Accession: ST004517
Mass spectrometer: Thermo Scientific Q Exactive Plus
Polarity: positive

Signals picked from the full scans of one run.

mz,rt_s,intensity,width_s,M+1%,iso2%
578.700,676,8.9e5,4,148,-
579.203,676,7.1e5,3,-,-
576.197,676,6.3e5,4,-,-
565.013,676,6.2e5,2,-,-
568.693,676,6.1e5,3,-,-
576.030,676,6.1e5,2,-,-
567.516,676,6.0e5,3,-,-
570.521,676,5.4e5,3,-,-
570.354,676,4.9e5,3,-,-
646.402,676,4.4e5,3,-,-
601.690,677,3.0e6,4,99,-
442.337,677,2.5e6,10,22,-
542.988,677,2.1e6,4,80,-
586.373,677,1.7e6,3,-,-
586.205,677,1.6e6,3,-,-
537.313,677,8.9e5,4,73,-
531.638,677,7.4e5,4,100,-
583.534,677,6.2e5,3,-,-
583.368,677,6.1e5,3,-,-
616.365,677,3.3e6,3,87,-
600.881,677,1.7e6,2,-,-
601.048,677,1.7e6,2,-,-
593.543,677,1.7e6,3,61,-
593.376,677,1.1e6,3,147,-
605.014,677,1.0e6,4,94,-
599.338,677,9.9e5,4,89,-
610.690,677,9.5e5,4,124,-
600.713,677,8.5e5,3,-,-
518.298,677,7.1e5,5,79,-
598.043,677,7.0e5,3,-,-
598.210,677,6.4e5,4,-,-
582.360,677,5.8e5,3,-,-
592.535,677,4.5e5,3,-,-
373.274,678,2.3e6,4,26,-
557.664,678,2.1e6,4,84,-
608.385,678,1.7e6,3,-,-
608.219,678,1.3e6,3,-,-
546.313,678,9.8e5,4,73,-
355.263,678,9.6e5,2,-,-
551.989,678,9.1e5,4,84,-
608.051,678,8.2e5,3,-,-
532.973,678,7.9e5,6,77,-
605.381,678,6.4e5,2,-,-
594.364,678,6.3e5,3,-,-
456.317,678,5.6e5,10,-,-
595.706,678,4.9e5,3,-,-
584.021,678,4.7e5,3,-,-
631.041,679,2.9e6,4,102,-
572.339,679,2.0e6,5,-,-
348.274,679,1.7e6,4,-,-
622.894,679,1.5e6,2,-,-
615.723,679,1.4e6,3,-,-
615.556,679,1.4e6,3,75,-
623.061,679,1.2e6,3,-,-
619.690,679,1.0e6,3,105,-
625.365,679,1.0e6,3,103,-
614.014,679,9.6e5,3,101,-
566.664,679,9.3e5,4,-,-
560.989,679,8.6e5,4,92,-
195.138,679,7.8e5,4,-,-
295.227,679,7.8e5,4,-,-
620.223,679,6.8e5,2,-,-
353.230,679,6.7e5,4,-,-
595.873,679,6.2e5,3,-,-
612.886,679,6.1e5,3,-,-
603.378,679,6.0e5,2,-,-
426.322,679,5.9e5,3,-,-
612.719,679,5.6e5,3,-,-
620.055,679,4.9e5,3,-,-
213.149,679,4.8e5,4,-,-
645.716,680,3.0e6,3,102,-
640.041,680,1.1e6,4,88,-
628.690,680,1.0e6,3,71,-
630.399,680,9.7e5,3,-,-
573.008,680,9.4e5,5,-,-
630.232,680,9.3e5,3,-,-
547.648,680,8.5e5,5,69,-
637.570,680,8.2e5,3,-,-
634.365,680,8.1e5,3,94,-
637.402,680,4.8e5,3,-,-
608.871,680,4.5e5,4,-,-
610.382,680,4.3e5,3,-,-
660.391,681,2.5e6,4,112,-
637.736,681,9.1e5,3,-,-
403.102,681,8.0e5,3,-,-
562.324,681,7.3e5,10,101,-
649.041,681,6.7e5,4,95,-
652.245,681,6.5e5,3,-,-
574.366,681,9.3e5,4,-,-
368.264,681,8.9e5,8,-,-
576.999,681,8.5e5,10,92,-
654.716,681,7.9e5,4,113,-
652.412,681,7.2e5,5,-,-
573.361,681,6.3e5,5,-,-
643.699,681,6.2e5,6,59,-
565.647,681,4.7e5,6,-,-
351.238,681,4.4e5,9,-,-
675.067,682,2.6e6,3,96,-
580.656,682,1.4e6,3,-,-
294.174,682,9.1e5,5,-,-
586.801,682,8.7e5,3,-,-
669.392,682,7.5e5,7,110,-
663.716,682,6.3e5,4,105,-
574.510,682,6.0e5,4,-,-
441.227,683,3.1e6,4,32,-
536.285,683,2.9e6,4,30,-
689.743,683,2.2e6,4,106,-
423.217,683,1.1e6,4,-,-
591.675,683,9.0e5,5,87,-
519.259,683,8.6e5,4,-,-
650.376,683,7.7e5,8,-,-
459.238,683,6.5e5,4,-,-
483.238,683,6.1e5,4,-,-
684.067,683,5.8e5,6,135,-
678.392,683,5.5e5,3,90,-
605.957,683,5.5e5,3,-,-
672.716,683,4.5e5,6,110,-
541.241,683,4.3e5,3,-,-
704.418,684,2.2e6,3,101,-
606.350,684,1.0e6,4,79,-
665.387,684,9.0e5,6,64,-
687.390,684,6.8e5,3,94,-
624.683,684,5.9e5,5,-,-
699.077,684,5.9e5,3,76,-
417.264,684,5.7e5,3,-,-
618.536,684,5.6e5,4,-,-
489.047,684,5.6e5,3,-,-
618.392,684,5.4e5,6,-,-
609.673,684,4.6e5,4,-,-
693.067,684,4.5e5,6,-,-
488.796,684,4.3e5,3,-,-
719.093,685,1.6e6,3,114,-
679.727,685,6.7e5,6,105,-
531.309,685,6.3e5,6,-,-
707.743,685,6.1e5,3,-,-
527.053,685,5.9e5,6,-,-
618.678,685,4.8e5,6,-,-
544.581,685,4.6e5,6,-,-
566.093,685,2.9e6,7,-,-
555.086,685,2.2e6,6,-,-
565.842,685,2.1e6,6,85,-
555.337,685,1.7e6,6,-,-
733.769,685,1.4e6,3,102,-
511.060,685,1.2e6,3,-,-
748.444,685,1.2e6,3,105,-
621.026,685,9.4e5,4,109,-
635.700,685,8.8e5,8,92,-
499.803,685,8.4e5,3,52,-
549.066,685,7.9e5,6,-,-
694.401,685,7.3e5,6,99,-
557.580,685,7.0e5,6,-,-
542.066,685,6.5e5,6,-,-
500.054,685,6.5e5,3,-,-
561.585,685,6.5e5,6,86,-
643.361,685,6.2e5,4,-,-
385.091,685,5.4e5,7,-,-
506.804,685,4.7e5,5,-,-
577.099,686,2.8e6,6,-,-
576.848,686,2.1e6,6,99,-
510.809,686,9.7e5,4,78,-
572.843,686,9.3e5,6,-,-
611.343,686,9.3e5,5,-,-
564.329,686,8.6e5,6,-,-
577.600,686,8.2e5,6,-,-
566.594,686,7.5e5,6,-,-
763.119,686,7.4e5,3,134,-
709.078,686,7.3e5,6,111,-
553.322,686,7.2e5,6,-,-
568.586,686,6.7e5,6,-,-
564.079,686,6.4e5,6,88,-
553.072,686,6.3e5,6,78,-
548.815,686,5.4e5,6,76,-
513.553,686,4.4e5,6,-,-
588.105,687,2.8e6,6,-,-
587.855,687,2.2e6,6,76,-
533.073,687,1.5e6,4,-,-
521.816,687,1.5e6,4,53,-
532.822,687,1.4e6,4,71,-
522.066,687,1.2e6,4,-,-
583.849,687,9.7e5,6,-,-
249.185,687,8.8e5,3,-,-
588.607,687,8.5e5,6,-,-
650.710,687,8.2e5,8,-,-
571.079,687,7.9e5,6,40,-
560.073,687,7.6e5,6,36,-
517.810,687,7.2e5,2,-,-
559.822,687,7.1e5,6,66,-
579.592,687,7.0e5,6,35,-
583.598,687,6.9e5,5,68,-
575.336,687,6.7e5,7,33,-
568.335,687,6.6e5,6,-,-
509.296,687,6.3e5,2,-,-
267.195,687,5.7e5,3,-,-
517.559,687,5.6e5,5,-,-
524.560,687,5.6e5,4,-,-
524.309,687,5.6e5,3,61,-
520.052,687,5.6e5,7,49,-
486.259,687,5.2e5,3,-,-
505.040,687,4.8e5,3,-,-
533.574,687,4.7e5,6,-,-
723.753,687,4.7e5,6,95,-
520.303,687,4.6e5,3,-,-
528.566,687,4.3e5,3,93,-
509.046,687,4.3e5,6,-,-
599.112,688,2.5e6,6,-,-
598.861,688,2.0e6,6,85,-
543.828,688,1.9e6,3,61,-
544.079,688,1.8e6,6,-,-
593.091,688,9.6e5,7,-,-
586.342,688,9.1e5,6,37,-
582.085,688,9.0e5,6,-,-
185.154,688,9.0e5,3,-,-
597.348,688,8.8e5,4,-,-
599.613,688,8.6e5,5,-,-
597.098,688,8.3e5,5,84,-
167.143,688,8.2e5,4,-,-
586.092,688,8.2e5,5,72,-
594.855,688,8.1e5,6,-,-
601.605,688,7.8e5,6,-,-
665.051,688,7.8e5,6,30,-
581.834,688,7.8e5,6,67,-
592.841,688,7.7e5,5,76,-
539.823,688,6.9e5,3,-,-
570.828,688,6.6e5,6,102,-
531.059,688,6.5e5,3,63,-
590.348,688,6.5e5,6,74,-
590.599,688,6.4e5,6,-,-
594.604,688,6.3e5,5,102,-
575.586,688,6.1e5,5,-,-
535.315,688,6.1e5,6,49,-
535.566,688,5.6e5,3,-,-
526.802,688,5.5e5,6,69,-
539.572,688,5.5e5,6,85,-
528.816,688,5.1e5,3,-,-
738.428,688,4.9e5,4,78,-
777.794,688,4.6e5,4,145,-
792.470,688,4.5e5,3,117,-
601.856,688,4.5e5,5,-,-
621.125,688,2.7e6,6,38,-
620.874,688,2.6e6,5,72,-
610.119,688,2.3e6,6,39,-
609.868,688,2.1e6,5,88,-
554.835,688,1.9e6,6,-,-
616.869,688,9.5e5,5,-,-
608.355,688,8.5e5,4,45,-
604.099,688,8.5e5,4,-,-
605.862,688,8.3e5,5,-,-
561.836,688,8.3e5,6,-,-
538.059,688,8.1e5,3,-,-
615.105,688,7.6e5,5,-,-
627.875,688,7.6e5,5,50,-
550.830,688,7.3e5,3,-,-
546.573,688,7.1e5,6,-,-
555.587,688,7.0e5,6,-,-
461.290,688,6.8e5,3,-,-
525.561,688,6.8e5,3,-,-
546.323,688,6.7e5,5,59,-
608.606,688,6.6e5,4,-,-
616.618,688,6.4e5,4,101,-
537.808,688,6.3e5,6,68,-
542.316,688,6.3e5,6,-,-
550.578,688,6.2e5,6,90,-
612.612,688,6.2e5,5,-,-
525.310,688,6.0e5,3,-,-
603.847,688,5.9e5,6,96,-
623.367,688,5.3e5,5,81,-
695.071,688,4.9e5,5,-,-
542.567,688,4.4e5,5,64,-
632.132,689,2.2e6,5,41,-
643.138,689,2.0e6,5,-,-
631.881,689,1.8e6,5,86,-
642.887,689,1.6e6,5,93,-
638.882,689,7.3e5,4,-,-
619.362,689,7.3e5,6,-,-
536.315,689,7.1e5,4,53,-
623.619,689,7.0e5,5,-,-
643.640,689,6.8e5,5,-,-
626.112,689,6.5e5,5,-,-
536.568,689,6.3e5,4,-,-
572.592,689,6.3e5,6,97,-
619.111,689,6.1e5,5,88,-
557.328,689,5.8e5,11,-,-
614.854,689,5.7e5,5,110,-
630.368,689,5.6e5,5,-,-
638.631,689,5.1e5,5,91,-
627.624,689,4.4e5,5,-,-
665.151,690,1.9e6,4,-,-
654.145,690,1.9e6,5,-,-
491.155,690,1.7e6,4,-,-
664.900,690,1.6e6,4,90,-
653.894,690,1.6e6,4,90,-
547.574,690,8.9e5,4,-,-
558.581,690,8.4e5,6,-,-
558.330,690,8.2e5,5,54,-
547.323,690,7.8e5,4,-,-
649.888,690,7.8e5,4,-,-
665.653,690,7.5e5,4,-,-
654.646,690,7.2e5,5,-,-
648.125,690,6.6e5,3,-,-
579.341,690,6.5e5,5,86,-
575.085,690,6.5e5,6,-,-
624.368,690,6.4e5,6,-,-
641.375,690,6.1e5,3,-,-
645.632,690,5.7e5,5,-,-
625.860,690,5.5e5,4,69,-
652.381,690,5.3e5,4,-,-
649.637,690,5.2e5,4,93,-
636.867,690,4.7e5,5,101,-
660.895,690,4.6e5,4,71,-
656.638,690,4.6e5,4,-,-
634.625,690,4.5e5,4,-,-
645.380,690,4.4e5,6,-,-
641.124,690,4.4e5,3,87,-
508.181,691,2.0e6,4,-,-
513.136,691,1.9e6,4,-,-
687.164,691,1.6e6,3,47,-
676.158,691,1.5e6,4,50,-
675.907,691,1.0e6,4,119,-
580.594,691,8.9e5,6,-,-
686.913,691,8.8e5,4,132,-
569.337,691,8.5e5,6,65,-
569.587,691,7.9e5,6,-,-
154.990,691,7.4e5,125,-,-
602.607,691,6.8e5,6,-,-
605.611,691,6.0e5,5,103,-
601.353,691,5.8e5,10,-,-
635.376,691,5.6e5,6,84,-
671.900,691,5.4e5,4,-,-
635.627,691,5.4e5,5,44,-
660.644,691,5.0e5,3,117,-
682.907,691,4.9e5,3,-,-
612.362,691,4.7e5,5,-,-
667.644,691,4.7e5,3,-,-
379.296,692,1.5e6,4,-,-
698.171,692,1.1e6,4,-,-
92.037,692,1.0e6,138,-,-
709.177,692,9.2e5,3,-,-
697.920,692,8.3e5,3,123,-
708.927,692,8.0e5,2,85,-
591.600,692,7.8e5,6,-,-
720.184,692,7.6e5,3,-,-
570.748,692,7.5e5,5,-,-
440.322,692,7.5e5,8,29,-
613.614,692,7.4e5,6,38,-
591.350,692,7.2e5,6,70,-
720.435,692,6.5e5,3,-,-
602.356,692,6.1e5,7,85,-
657.640,692,6.0e5,5,-,-
698.672,692,4.4e5,3,-,-
443.243,692,2.0e6,4,-,-
466.316,692,1.8e6,3,-,-
597.366,692,1.3e6,4,-,-
588.559,692,1.2e6,4,-,-
597.565,692,1.0e6,5,-,-
579.754,692,9.9e5,4,-,-
579.955,692,9.5e5,4,-,-
606.371,692,9.4e5,4,-,-
544.533,692,9.2e5,4,-,-
535.728,692,8.7e5,4,-,-
624.620,692,8.3e5,5,-,-
571.150,692,7.9e5,4,-,-
613.363,692,7.5e5,6,65,-
579.554,692,6.6e5,4,-,-
553.138,692,6.4e5,5,-,-
544.734,692,6.3e5,4,-,-
606.572,692,6.0e5,4,-,-
553.539,692,5.8e5,5,-,-
580.156,692,5.5e5,4,-,-
657.388,692,5.4e5,5,-,-
583.743,692,5.4e5,4,-,-
574.938,692,5.3e5,4,-,-
731.441,692,5.3e5,2,-,-
742.197,692,5.2e5,3,-,-
598.350,692,5.1e5,4,-,-
679.653,692,5.0e5,4,-,-
646.633,692,4.8e5,5,-,-
646.382,692,4.8e5,6,87,-
624.871,692,4.6e5,5,-,-
597.767,692,4.6e5,3,-,-
553.740,692,4.5e5,4,-,-
690.911,692,4.4e5,3,-,-
588.962,692,4.3e5,4,-,-
110.020,693,1.7e6,128,-,-
614.975,693,1.2e6,4,-,-
632.586,693,1.0e6,3,-,-
606.170,693,1.0e6,4,-,-
570.949,693,9.8e5,5,-,-
623.781,693,9.7e5,3,-,-
562.144,693,9.3e5,5,-,-
562.345,693,9.1e5,6,-,-
553.339,693,8.6e5,5,-,-
615.176,693,8.3e5,4,-,-
632.787,693,8.0e5,3,-,-
623.981,693,7.9e5,3,-,-
561.943,693,7.2e5,5,-,-
597.164,693,6.7e5,4,-,-
614.774,693,6.6e5,4,-,-
605.969,693,6.5e5,4,-,-
623.580,693,5.4e5,3,-,-
589.142,693,4.8e5,3,-,-
